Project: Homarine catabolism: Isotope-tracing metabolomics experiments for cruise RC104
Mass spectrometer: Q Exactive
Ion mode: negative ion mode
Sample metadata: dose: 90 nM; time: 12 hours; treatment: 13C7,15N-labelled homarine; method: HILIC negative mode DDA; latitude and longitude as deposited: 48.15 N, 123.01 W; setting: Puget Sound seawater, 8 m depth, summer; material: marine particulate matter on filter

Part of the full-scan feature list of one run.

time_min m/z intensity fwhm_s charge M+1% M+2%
16.55 109.076 2.1e4 89 - - -
16.55 107.037 2.0e4 35 - - -
16.55 191.093 1.5e4 10 - - -
16.55 114.901 1.3e4 18 - - -
16.58 247.912 1.7e4 14 - - -
16.58 139.974 1.3e4 46 - - -
16.64 150.958 2.8e4 223 - - -
16.64 134.981 1.6e4 51 - - -
16.64 270.876 1.5e4 28 - - -
16.67 121.028 3.7e4 18 - - -
16.67 131.082 3.4e4 27 - - -
16.69 61.016 2.7e4 15 - - -
16.69 238.907 2.2e4 46 - - -
16.71 98.966 9.3e4 17 - - -
16.71 253.902 2.7e4 17 - - -
16.71 165.018 2.2e4 32 - - -
16.71 126.030 1.6e4 30 - - -
16.71 203.093 1.4e4 26 - - -
16.71 256.911 1.3e4 20 - - -
16.71 132.867 1.3e4 25 - - -
16.73 211.280 3.9e4 12 - - -
16.73 61.036 3.4e4 10 - - -
16.73 235.121 2.3e4 121 - - -
16.75 347.859 1.3e4 13 - - -
16.75 194.930 1.3e4 11 - - -
16.77 90.008 5.4e4 18 - - -
16.77 151.062 1.8e4 17 - - -
16.77 141.965 1.7e4 60 - - -
16.77 183.067 1.7e4 16 - - -
16.77 230.104 1.4e4 18 - - -
16.80 131.035 9.7e4 20 - - -
16.80 130.040 9.2e4 20 - - -
16.80 118.040 8.8e4 14 - - -
16.80 149.046 5.4e4 13 - - -
16.80 116.024 4.0e4 11 - - -
16.80 119.024 4.0e4 18 - - -
16.80 146.071 3.5e4 22 - - -
16.80 146.035 3.2e4 16 - - -
16.80 89.013 2.9e4 13 - - -
16.80 184.062 2.0e4 24 - - -
16.80 210.078 1.9e4 25 - - -
16.80 264.899 1.8e4 46 - - -
16.80 204.088 1.5e4 33 - - -
16.80 115.014 1.5e4 26 - - -
16.80 132.019 1.5e4 15 - - -
16.80 158.035 1.4e4 8 - - -
16.80 160.953 1.4e4 44 - - -
16.80 155.045 1.3e4 16 - - -
16.82 209.009 3.6e4 24 - - -
16.82 121.028 2.9e4 11 - - -
16.82 61.016 2.8e4 9 - - -
16.82 212.123 1.9e4 89 - - -
16.82 227.916 1.3e4 15 - - -
16.84 98.966 9.0e4 11 - - -
16.84 117.927 2.2e4 36 - - -
16.86 188.057 1.7e4 23 - - -
16.86 288.887 1.4e4 53 - - -
16.89 114.018 4.0e4 26 - - -
16.89 204.912 1.3e4 12 - - -
16.91 61.115 5.8e4 16 - - -
16.91 66.008 5.5e4 9 - - -
16.91 113.034 4.6e4 15 - - -
16.91 139.050 3.9e4 6 - - -
16.91 134.071 3.5e4 14 - - -
16.91 76.987 3.3e4 8 - - -
16.91 84.019 3.2e4 8 - - -
16.91 150.030 3.2e4 10 - - -
16.91 164.046 2.8e4 13 - - -
16.91 129.030 2.3e4 13 - - -
16.91 76.003 2.3e4 14 - - -
16.91 191.093 1.8e4 26 - - -
16.91 228.089 1.7e4 9 - - -
16.91 84.027 1.7e4 73 - - -
16.91 225.089 1.7e4 26 - - -
16.91 116.034 1.7e4 72 - - -
16.91 180.077 1.6e4 14 - - -
16.91 179.057 1.6e4 33 - - -
16.91 205.073 1.6e4 59 - - -
16.91 117.045 1.5e4 13 - - -
16.91 338.896 1.4e4 86 - - -
16.93 212.017 3.6e4 51 - - -
16.93 211.281 3.5e4 11 - - -
16.93 185.083 1.8e4 28 - - -
16.93 61.014 1.8e4 13 - - -
16.93 61.026 1.4e4 17 - - -
16.95 80.010 2.9e4 72 - - -
16.95 61.036 2.8e4 15 - - -
16.95 212.026 2.3e4 47 - - -
16.95 158.955 1.5e4 9 - - -
16.97 190.918 1.0e5 370 - - -
16.97 98.966 8.6e4 5 - - -
16.97 141.000 8.0e4 136 - - -
16.97 61.004 2.0e4 43 - - -
16.97 194.905 1.7e4 34 - - -
16.97 172.957 1.7e4 27 - - -
16.99 143.915 4.2e4 90 - - -
16.99 382.817 2.0e4 16 - - -
16.99 61.003 1.4e4 118 - - -
17.01 99.925 3.8e4 108 - - -
17.01 206.952 3.2e4 20 - - -
17.01 61.017 2.9e4 9 - - -
17.01 255.901 1.6e4 19 - - -
17.01 95.975 1.5e4 26 - - -
17.03 291.869 2.5e4 16 - - -
17.06 146.097 2.1e4 124 - - -
17.08 228.088 1.8e4 7 - - -
17.08 92.974 1.6e4 47 - - -
17.10 272.924 2.6e4 21 - - -
17.10 272.864 1.5e4 15 - - -
17.10 190.951 1.4e4 21 - - -
17.13 344.851 2.4e4 10 - - -
17.13 237.124 1.7e4 64 - - -
17.15 335.852 1.9e4 18 - - -
17.15 61.025 1.9e4 14 - - -
17.17 166.053 4.9e4 302 - - -
17.17 285.878 3.3e4 6 - - -
17.17 121.028 3.0e4 14 - - -
17.17 160.948 1.6e4 57 - - -
17.17 256.911 1.5e4 22 - - -
17.18 212.131 4.0e4 27 - - -
17.18 61.036 3.9e4 6 - - -
17.18 293.176 1.6e4 39 - - -
17.18 234.933 1.4e4 19 - - -
17.18 189.954 1.3e4 39 - - -
17.21 302.866 2.5e4 14 - - -
17.21 215.082 1.7e4 56 - - -
17.21 78.958 1.6e4 128 - - -
17.23 212.019 3.3e4 10 - - -
17.23 171.138 2.0e4 32 - - -
17.23 305.874 1.9e4 28 - - -
17.23 229.887 1.5e4 8 - - -
17.25 71.013 1.3e4 9 - - -
17.27 104.024 1.9e4 45 - - -
17.27 382.817 1.7e4 8 - - -
17.27 138.913 1.4e4 81 - - -
17.27 224.927 1.4e4 6 - - -
17.27 88.003 1.3e4 48 - - -
17.27 125.899 1.3e4 15 - - -
17.29 94.963 5.2e4 154 - - -
17.29 121.028 3.3e4 7 - - -
17.29 238.888 3.1e4 123 - - -
17.29 212.026 1.7e4 31 - - -
17.31 162.078 1.4e4 28 - - -
17.34 138.030 2.9e4 20 - - -
17.34 184.062 2.2e4 24 - - -
17.34 135.019 1.6e4 27 - - -
17.34 147.030 1.6e4 16 - - -
17.36 98.966 7.3e4 9 - - -
17.36 261.891 3.1e4 12 - - -
17.36 150.030 2.9e4 29 - - -
17.36 121.028 2.7e4 5 - - -
17.36 255.901 2.2e4 10 - - -
17.36 228.088 2.2e4 46 - - -
17.36 204.913 1.6e4 35 - - -
17.36 117.045 1.6e4 20 - - -
17.38 61.115 8.0e4 18 - - -
17.38 61.036 3.9e4 34 - - -
17.38 203.093 1.7e4 58 - - -
17.38 122.071 1.7e4 18 - - -
17.38 176.046 1.4e4 26 - - -
17.38 185.083 1.3e4 15 - - -
17.40 285.878 2.6e4 27 - - -
17.42 215.009 6.2e4 185 - - -
17.44 121.028 3.2e4 15 - - -
17.44 172.957 1.3e4 25 - - -
17.46 131.035 1.0e5 35 - - -
17.46 142.040 2.1e4 46 - - -
17.46 149.054 1.6e4 47 - - -
17.46 203.057 1.5e4 12 - - -
17.49 112.936 3.6e4 23 - - -
17.49 336.862 1.8e4 17 - - -
17.49 199.910 1.5e4 22 - - -
17.49 229.887 1.5e4 12 - - -
17.49 190.951 1.4e4 54 - - -
17.51 61.001 1.1e5 8 - - -
17.51 141.029 1.7e4 27 - - -
17.51 85.039 1.6e4 8 - - -
17.51 211.067 1.5e4 42 - - -
17.51 238.948 1.4e4 115 - - -
17.51 84.027 1.4e4 21 - - -
17.51 96.987 1.3e4 9 - - -
17.51 284.268 1.3e4 60 - - -
17.53 76.969 4.6e4 79 - - -
17.53 95.060 1.6e4 64 - - -
17.53 115.014 1.5e4 47 - - -
17.53 137.054 1.4e4 22 - - -
17.56 222.929 5.8e4 266 - - -
17.56 272.865 1.8e4 26 - - -
17.58 61.000 1.1e5 13 - - -
17.60 288.887 1.8e4 41 - - -
17.60 118.003 1.7e4 50 - - -
17.60 292.857 1.7e4 27 - - -
17.60 183.067 1.5e4 29 - - -
17.62 235.904 3.6e4 12 - - -
17.62 253.902 2.9e4 17 - - -
17.62 264.900 2.2e4 18 - - -
17.62 132.019 1.8e4 34 - - -
17.62 158.955 1.3e4 37 - - -
17.64 137.035 5.4e4 39 - - -
17.64 76.987 3.7e4 27 - - -
17.64 69.008 3.2e4 19 - - -
17.64 274.881 2.8e4 44 - - -
17.64 135.030 2.5e4 5 - - -
17.64 137.046 2.5e4 27 - - -
17.64 76.003 2.0e4 27 - - -
17.64 185.082 1.8e4 8 - - -
17.64 200.093 1.8e4 106 - - -
17.64 254.919 1.7e4 20 - - -
17.64 176.082 1.7e4 30 - - -
17.64 79.029 1.3e4 30 - - -
17.64 157.011 1.3e4 18 - - -
17.67 300.905 1.4e4 35 - - -
17.69 172.976 2.5e4 26 - - -
17.69 191.093 1.5e4 35 - - -
17.69 115.029 1.4e4 46 - - -
17.70 94.963 5.6e4 227 - - -
17.70 172.969 3.1e4 62 - - -
17.70 61.998 1.5e4 10 - - -
17.70 129.029 1.4e4 22 - - -
17.72 61.115 8.2e4 18 - - -
17.72 214.933 5.6e4 219 - - -
17.72 211.280 4.7e4 17 - - -
17.72 322.862 4.4e4 266 - - -
17.72 277.889 2.0e4 38 - - -
17.75 282.870 2.6e4 25 - - -
17.75 254.926 1.5e4 47 - - -
17.75 377.836 1.3e4 18 - - -
17.77 146.965 3.1e4 132 - - -
17.77 157.011 1.4e4 22 - - -
17.79 286.888 2.0e4 19 2 38 -
17.79 192.919 1.4e4 36 - - -
17.82 362.855 2.1e4 55 - - -
17.83 179.057 2.1e4 26 - - -
17.86 61.015 2.7e4 37 - - -
17.88 212.017 3.9e4 14 - - -
17.88 121.028 3.2e4 15 - - -
17.88 212.026 1.7e4 37 - - -
17.88 61.003 1.7e4 37 - - -
17.88 215.082 1.6e4 42 - - -
17.88 134.981 1.5e4 65 - - -
17.92 294.877 3.7e4 59 - - -
17.92 256.911 1.9e4 58 - - -
17.92 159.030 1.8e4 29 - - -
17.92 132.019 1.5e4 13 - - -
17.94 93.016 2.3e4 11 - - -
17.99 241.895 3.8e4 25 - - -
17.99 121.028 3.1e4 8 - - -
17.99 150.937 2.1e4 18 - - -
17.99 236.914 1.5e4 23 - - -
18.01 61.017 2.3e4 12 - - -
18.01 176.046 1.4e4 13 - - -
18.03 280.905 5.9e4 450 - - -
18.03 211.280 3.8e4 8 - - -
18.03 204.088 1.6e4 59 - - -
18.03 221.154 1.4e4 14 - - -
18.05 61.115 7.8e4 23 - - -
18.05 160.051 3.5e4 16 - - -
18.05 105.935 2.2e4 49 - - -
18.05 210.078 1.7e4 14 - - -
18.05 183.067 1.5e4 19 - - -
18.05 176.082 1.5e4 26 - - -
18.05 139.974 1.4e4 13 - - -
18.05 135.019 1.3e4 5 - - -
18.07 212.131 3.2e4 47 - - -
18.07 121.028 2.9e4 10 - - -
18.07 297.885 2.2e4 8 - - -
18.07 199.910 2.0e4 11 - - -
18.07 283.880 1.6e4 14 - - -
18.10 158.955 1.4e4 83 - - -
18.10 203.928 1.3e4 21 - - -
18.12 196.935 3.1e4 19 - - -
18.12 249.884 2.5e4 13 - - -
18.12 204.913 1.5e4 41 - - -
18.12 228.928 1.4e4 50 - - -
18.14 211.280 4.0e4 14 - - -
18.14 61.998 3.1e4 41 - - -
18.14 224.907 1.8e4 72 - - -
18.14 284.268 1.5e4 27 - - -
18.14 355.848 1.3e4 12 - - -
18.14 158.071 1.3e4 24 - - -
18.16 327.863 2.8e4 10 - - -
18.19 380.853 2.2e4 28 - - -
18.19 61.016 1.7e4 21 - - -
18.21 131.035 1.0e5 28 - - -
18.21 128.034 1.7e4 84 - - -
18.21 199.170 1.3e4 19 - - -
18.23 107.024 1.0e5 79 - - -
18.23 65.997 5.1e4 8 - - -
18.23 66.008 5.1e4 7 - - -
18.23 165.077 2.7e4 6 - - -
18.23 160.062 2.5e4 13 - - -
18.26 228.088 1.7e4 7 - - -
18.26 174.078 1.5e4 71 - - -
18.28 212.019 2.1e4 8 - - -
18.30 131.035 8.2e4 8 - - -
18.30 121.028 3.1e4 8 - - -
18.30 92.966 1.8e4 61 - - -
18.30 122.071 1.4e4 9 - - -
18.30 203.093 1.3e4 7 - - -
18.33 141.965 1.5e4 59 - - -
18.34 102.055 4.9e4 291 - - -
18.34 211.280 3.9e4 16 - - -
18.34 346.877 2.2e4 24 - - -
18.34 247.912 1.7e4 84 - - -
18.36 121.028 3.2e4 5 - - -
18.36 94.003 2.8e4 6 - - -
18.39 189.954 1.9e4 12 - - -
18.39 282.903 1.7e4 13 - - -
18.39 278.881 1.6e4 12 - - -
18.39 160.948 1.6e4 25 - - -
18.41 212.017 3.6e4 18 - - -
18.41 61.036 3.0e4 20 - - -
18.41 174.940 1.9e4 9 - - -
18.41 152.926 1.3e4 24 - - -
18.43 237.124 1.8e4 47 - - -
18.43 212.025 1.4e4 61 - - -
18.45 147.030 1.8e4 7 - - -
18.45 61.004 1.7e4 35 - - -
18.45 162.078 1.4e4 35 - - -
18.48 135.067 2.0e4 4 - - -
18.48 146.096 1.6e4 20 - - -
18.48 149.054 1.6e4 15 - - -
18.48 428.825 1.5e4 23 - - -
18.48 137.054 1.3e4 16 - - -
18.48 230.104 1.3e4 37 - - -
18.48 200.057 1.3e4 9 - - -
18.52 199.170 1.9e4 22 - - -
18.52 204.088 1.4e4 9 - - -
18.54 277.889 2.1e4 41 - - -
18.56 98.966 1.1e5 114 - - -
18.58 293.176 1.5e4 51 - - -
18.58 297.885 1.5e4 21 - - -
18.58 155.045 1.4e4 32 - - -
18.60 252.892 4.7e4 14 - - -
18.60 138.913 1.8e4 38 - - -
18.63 212.018 3.5e4 14 - - -
18.63 264.900 2.6e4 13 - - -
18.63 327.863 2.3e4 13 - - -
18.65 141.965 1.7e4 40 - - -
18.65 249.896 1.4e4 13 - - -
18.67 61.115 6.8e4 13 - - -
18.67 211.917 4.3e4 25 - - -
18.67 61.017 3.0e4 10 - - -
18.67 61.002 2.1e4 72 - - -
18.67 107.037 1.9e4 15 - - -
18.67 61.026 1.7e4 81 - - -
18.67 157.010 1.3e4 28 - - -
18.69 211.280 4.0e4 20 - - -
18.69 305.874 1.5e4 43 - - -
18.69 125.071 1.3e4 74 - - -
18.71 145.097 4.7e4 25 - - -
18.71 347.859 1.4e4 22 - - -
18.73 121.028 3.4e4 14 - - -
18.73 335.851 2.0e4 38 - - -
18.73 199.910 1.9e4 22 - - -
18.73 61.004 1.4e4 21 - - -
18.73 176.932 1.3e4 15 - - -
18.73 132.867 1.3e4 41 - - -
18.75 285.878 2.9e4 10 - - -
18.75 362.855 1.9e4 18 - - -
18.77 159.067 7.3e4 26 1 13 -
18.80 212.026 1.5e4 11 - - -
18.82 115.014 1.7e4 23 - - -
18.82 143.035 1.7e4 23 - - -
18.82 227.915 1.6e4 21 - - -
18.82 172.070 1.5e4 11 - - -
18.82 174.078 1.4e4 48 - - -
18.84 134.071 3.3e4 16 - - -
18.84 118.003 1.4e4 25 - - -
18.84 203.057 1.4e4 11 - - -
18.87 282.903 1.5e4 16 - - -
18.89 61.026 1.6e4 13 - - -
18.89 221.154 1.4e4 30 - - -
18.89 71.013 1.3e4 33 - - -
18.91 165.018 1.8e4 59 - - -
18.91 160.953 1.7e4 10 - - -
18.91 254.919 1.5e4 62 - - -
18.91 90.932 1.4e4 87 - - -
18.95 121.028 3.7e4 10 - - -
18.95 188.939 3.0e4 50 - - -
18.98 61.001 1.0e5 8 - - -
18.98 258.882 1.4e4 8 - - -
18.98 172.051 1.3e4 24 - - -
19.00 61.115 6.2e4 8 - - -
19.00 324.854 1.8e4 12 - - -
19.00 232.083 1.7e4 14 - - -
19.00 156.041 1.4e4 51 - - -
19.00 160.948 1.4e4 62 - - -
19.00 155.035 1.3e4 12 - - -
19.00 159.030 1.3e4 26 - - -
19.02 211.280 4.2e4 14 - - -
19.02 61.036 3.7e4 27 - - -
19.02 256.911 2.0e4 20 - - -
19.02 284.267 1.7e4 49 - - -
19.02 143.915 1.4e4 101 - - -
19.02 61.021 1.3e4 23 - - -
19.02 85.039 1.3e4 14 - - -
19.04 61.115 8.2e4 10 - - -
19.04 212.873 4.2e4 21 - - -
19.04 61.017 2.0e4 8 - - -
